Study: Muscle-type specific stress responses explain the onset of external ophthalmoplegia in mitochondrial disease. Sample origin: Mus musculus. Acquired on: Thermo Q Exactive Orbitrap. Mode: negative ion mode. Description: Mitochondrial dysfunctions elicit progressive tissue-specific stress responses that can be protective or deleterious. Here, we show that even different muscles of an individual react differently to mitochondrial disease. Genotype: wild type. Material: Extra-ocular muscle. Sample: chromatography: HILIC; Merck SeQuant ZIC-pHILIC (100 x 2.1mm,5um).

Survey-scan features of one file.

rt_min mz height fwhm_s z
10.48 129.056 7.2e5 26 -
10.48 88.041 6.3e5 28 -
10.48 134.047 3.7e5 6 -
10.48 795.071 3.7e5 8 -
10.48 111.947 2.7e5 7 -
10.50 125.007 4.6e6 19 -
10.50 749.085 2.8e6 14 1
10.50 668.057 2.6e6 13 -
10.50 125.963 1.8e6 15 -
10.50 251.026 9.7e5 17 -
10.50 506.125 9.0e5 13 -
10.50 55.452 5.2e5 15 -
10.50 123.000 5.1e5 15 -
10.50 811.592 4.2e5 10 -
10.50 197.022 4.0e5 8 -
10.50 256.095 3.7e5 10 -
10.52 318.096 2.4e6 13 -
10.52 125.005 2.3e6 16 -
10.52 171.006 1.5e6 13 -
10.52 793.074 1.2e6 13 -
10.52 721.102 8.8e5 14 -
10.52 151.982 7.6e5 15 -
10.52 250.020 6.9e5 16 -
10.52 631.141 6.1e5 10 -
10.52 81.953 3.4e5 15 -
10.54 79.957 3.7e6 9 -
10.54 374.037 3.5e6 17 -
10.54 83.495 2.3e6 14 -
10.54 123.972 2.0e6 17 -
10.54 124.045 1.9e6 6 -
10.54 670.054 6.1e5 10 -
10.54 683.667 3.5e5 21 -
10.56 624.068 5.6e6 15 1
10.56 543.041 4.3e6 15 1
10.56 381.111 2.2e6 14 -
10.56 418.027 1.7e6 16 -
10.56 293.012 1.3e6 15 -
10.56 123.995 4.7e5 16 -
10.56 669.059 4.2e5 8 -
10.56 249.126 3.4e5 16 -
10.56 502.050 3.2e5 8 -
10.58 124.012 3.2e6 17 1
10.58 124.001 1.6e6 15 -
10.58 124.015 8.1e5 14 -
10.58 150.990 5.7e5 16 -
10.60 662.104 1.5e6 10 -
10.62 755.140 3.5e5 6 -
10.62 540.053 3.1e5 7 -
10.64 179.056 6.4e5 25 -
10.64 130.051 2.8e5 6 -
10.66 505.106 2.9e6 7 1
10.66 630.123 1.2e6 8 -
10.68 431.092 4.0e6 10 1
10.68 263.009 1.4e6 10 -
10.70 131.001 2.2e6 10 -
10.70 380.092 6.6e5 9 -
10.72 511.161 2.3e6 8 -
10.72 188.057 1.4e6 12 -
10.72 304.071 1.2e6 20 -
10.72 636.178 8.6e5 7 -
10.74 152.535 1.4e6 13 -
10.74 642.232 3.0e5 6 -
10.74 143.035 3.0e5 22 -
10.75 386.147 4.7e6 12 1
10.75 161.046 3.1e6 12 1
10.75 255.077 2.3e6 13 -
10.75 517.216 1.1e6 10 -
10.75 195.051 1.1e6 17 -
10.75 145.051 9.4e5 13 -
10.75 568.217 5.4e5 8 -
10.75 113.025 4.5e5 22 -
10.75 237.125 3.6e5 28 -
10.77 392.202 5.0e6 10 1
10.77 310.126 2.9e6 13 1
10.77 101.061 5.3e5 41 -
10.77 262.129 3.7e5 9 -
10.77 119.035 3.6e5 23 -
10.79 523.271 1.5e6 8 -
10.79 654.342 1.2e6 8 -
10.79 131.059 9.6e5 12 -
10.79 779.358 9.0e5 8 -
10.79 648.288 8.1e5 8 -
10.79 89.038 6.1e5 13 -
10.79 125.018 5.0e5 10 -
10.79 165.041 3.5e5 10 -
10.83 407.201 2.6e6 9 -
10.83 325.126 1.1e6 8 -
10.83 669.341 8.9e5 8 -
10.83 538.270 7.6e5 7 -
10.83 324.094 6.6e5 8 -
10.83 135.030 3.4e5 17 -
10.83 269.249 2.4e5 10 -
10.85 276.131 2.5e6 8 1
10.85 60.989 1.6e6 16 -
10.85 112.052 1.3e6 221 -
10.85 228.081 3.6e5 9 -
10.85 125.036 2.9e5 7 -
10.87 127.051 2.6e6 12 -
10.87 175.025 7.6e5 12 -
10.87 71.014 7.2e5 24 -
10.87 108.013 6.0e5 12 -
10.87 146.059 5.2e5 12 -
10.87 130.101 3.3e5 14 -
10.87 115.004 3.0e5 14 -
10.89 408.185 5.4e5 9 -
10.89 270.076 3.8e5 15 -
10.89 291.131 3.6e5 7 -
10.89 86.025 3.2e5 10 -
10.89 59.985 3.2e5 56 -
10.93 131.046 3.3e6 12 -
10.93 277.115 4.3e5 9 -
10.93 175.061 4.1e5 21 -
10.93 113.036 2.4e5 13 -
10.95 110.986 2.0e6 10 -
10.95 147.043 3.2e5 10 -
10.97 128.035 3.7e6 13 -
10.97 102.056 7.1e5 15 -
10.97 121.041 7.0e5 31 -
10.97 78.959 6.7e5 10 -
10.97 271.060 3.9e5 9 -
11.03 60.981 4.7e6 8 -
11.03 87.009 6.0e5 42 -
11.04 174.101 3.8e5 15 -
11.06 114.020 4.5e5 16 -
11.06 60.021 3.4e5 13 -
11.08 130.051 2.1e6 13 -
11.08 58.029 2.5e5 16 -
11.08 349.089 2.3e5 7 -
11.10 166.054 5.0e5 31 -
11.12 244.059 1.1e6 12 -
11.12 173.979 3.8e5 14 -
11.12 156.030 3.7e5 9 -
11.12 175.038 3.6e5 13 -
11.14 156.013 3.9e5 88 -
11.14 87.045 3.4e5 15 -
11.14 300.049 1.9e5 12 -
11.18 80.975 3.5e6 3 -
11.18 160.062 5.8e5 13 -
11.18 121.041 5.4e5 62 -
11.18 74.994 2.6e5 14 -
11.20 131.035 2.4e6 12 -
11.20 91.649 1.5e5 13 -
11.22 73.030 3.6e5 13 -
11.24 161.046 1.1e6 15 -
11.26 60.997 1.7e6 14 -
11.26 78.959 1.3e6 6 -
11.26 209.030 8.7e5 29 -
11.26 278.529 6.7e5 13 -
11.26 59.997 3.1e5 58 -
11.26 115.004 3.1e5 16 -
11.28 191.020 2.2e6 53 -
11.28 214.012 4.6e5 10 -
11.28 307.081 4.2e5 10 -
11.30 291.012 3.7e5 21 -
11.30 136.932 2.8e5 13 -
11.30 165.041 1.8e5 9 -
11.32 558.066 4.0e6 13 1
11.32 78.959 2.2e6 15 -
11.32 104.036 1.5e6 13 -
11.32 304.044 5.5e5 8 -
11.32 82.979 4.1e5 13 -
11.35 334.971 8.1e5 8 -
11.37 252.988 5.4e6 10 -
11.37 343.020 2.0e6 9 -
11.37 244.939 1.6e6 10 -
11.37 60.988 1.5e6 9 -
11.37 273.038 5.5e5 13 -
11.37 80.955 3.9e5 13 -
11.37 60.942 2.8e5 9 -
11.37 286.895 2.7e5 12 -
11.39 487.100 7.2e5 12 -
11.39 222.923 7.0e5 13 -
11.43 74.025 1.8e6 14 -
11.43 302.534 6.0e5 12 -
11.43 274.104 2.7e5 13 -
11.45 115.077 3.9e5 67 -
11.45 310.994 3.4e5 10 -
11.45 300.049 3.1e5 7 -
11.47 323.029 2.5e6 12 1
11.47 606.075 1.7e6 13 1
11.47 405.010 6.3e5 10 -
11.49 131.083 1.0e6 12 -
11.51 210.029 1.5e6 9 -
11.51 341.005 4.5e5 9 -
11.55 174.088 2.6e6 11 -
11.55 250.973 1.0e6 9 -
11.55 85.030 4.1e5 34 -
11.55 258.038 2.3e5 9 -
11.55 103.040 2.0e5 8 -
11.57 73.030 2.7e6 12 -
11.57 129.019 1.9e6 14 -
11.57 338.989 7.9e5 11 -
11.57 99.009 6.7e5 11 -
11.57 361.018 5.3e5 11 -
11.57 87.045 2.3e5 14 -
11.59 135.066 1.2e6 163 -
11.59 341.109 5.0e5 21 -
11.59 317.028 4.9e5 7 -
11.59 379.028 2.7e5 8 -
11.61 96.970 3.5e6 14 -
